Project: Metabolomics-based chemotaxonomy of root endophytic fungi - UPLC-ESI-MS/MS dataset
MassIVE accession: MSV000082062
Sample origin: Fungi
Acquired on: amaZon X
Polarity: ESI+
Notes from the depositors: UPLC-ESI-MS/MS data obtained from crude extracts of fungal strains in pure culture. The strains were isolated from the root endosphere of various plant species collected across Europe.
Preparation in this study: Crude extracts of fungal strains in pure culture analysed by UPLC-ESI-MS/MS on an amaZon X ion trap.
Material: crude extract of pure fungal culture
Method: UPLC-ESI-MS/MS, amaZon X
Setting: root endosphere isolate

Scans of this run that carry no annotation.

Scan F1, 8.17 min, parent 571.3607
vs, 70-100%: 556.0122
s, 30-70%: 556.9813
m, 10-30%: 510.9954; 511.9745; 539.0045; 540.9625
w, 0-10%: 496.9157; 513.0042; 540.0274; 557.9704

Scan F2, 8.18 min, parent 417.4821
vs, 70-100%: 401.1545
s, 30-70%: 399.2528
m, 10-30%: 241.1450; 273.1861; 291.1376; 349.2208; 367.2819; 381.2927; 385.2196; 400.2296

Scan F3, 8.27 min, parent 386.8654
vs, 70-100%: 351.2361; 369.2413
s, 30-70%: 367.2429
m, 10-30%: 225.1349; 237.1684; 255.1480; 293.1837; 339.2563; 352.2521; 370.2329

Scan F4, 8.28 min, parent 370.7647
vs, 70-100%: 353.2238
m, 10-30%: 241.1232; 255.1609; 335.2360; 341.2145; 354.2560
w, 0-10%: 171.1489; 253.1816; 323.2300; 351.2451

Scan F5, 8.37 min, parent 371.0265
vs, 70-100%: 351.2425; 353.2238
s, 30-70%: 241.1283; 255.1953
m, 10-30%: 185.1315; 239.1532; 243.1112; 335.2156; 352.1783; 354.1834

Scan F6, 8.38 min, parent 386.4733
vs, 70-100%: 367.2455
m, 10-30%: 241.1170; 253.1521; 255.1494; 349.2407; 351.2553; 368.2406; 369.2237
w, 0-10%: 223.1162; 293.2183

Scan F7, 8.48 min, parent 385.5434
vs, 70-100%: 367.2184
m, 10-30%: 225.1532; 241.1674; 255.1589; 271.2119; 349.1766; 355.2241; 368.2297
w, 0-10%: 223.1291; 273.1619

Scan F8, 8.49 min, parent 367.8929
vs, 70-100%: 349.1990
s, 30-70%: 241.0856; 351.2401
m, 10-30%: 223.0868; 239.1360; 251.0887; 253.1007; 255.1599; 331.2215; 350.2339

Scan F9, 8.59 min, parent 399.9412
vs, 70-100%: 381.2020
m, 10-30%: 335.2130; 345.2086; 353.2073; 363.2040; 382.1705
w, 0-10%: 239.1488; 241.1520; 253.1554; 307.2307

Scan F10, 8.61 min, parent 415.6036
vs, 70-100%: 119.1121; 381.2111; 399.2164
m, 10-30%: 133.0906; 277.0813; 295.0660; 345.1726; 353.1442; 373.1986; 397.1399

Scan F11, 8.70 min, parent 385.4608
vs, 70-100%: 367.2376
m, 10-30%: 241.1606; 253.0978; 255.1591; 295.1774; 349.2394; 355.2389; 368.2307
w, 0-10%: 201.0817; 273.1290

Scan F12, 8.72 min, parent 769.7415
vs, 70-100%: 367.2073; 751.4801; 752.4674
m, 10-30%: 349.0883; 351.2452; 368.1806; 369.2479; 383.2380; 385.2303; 733.3702
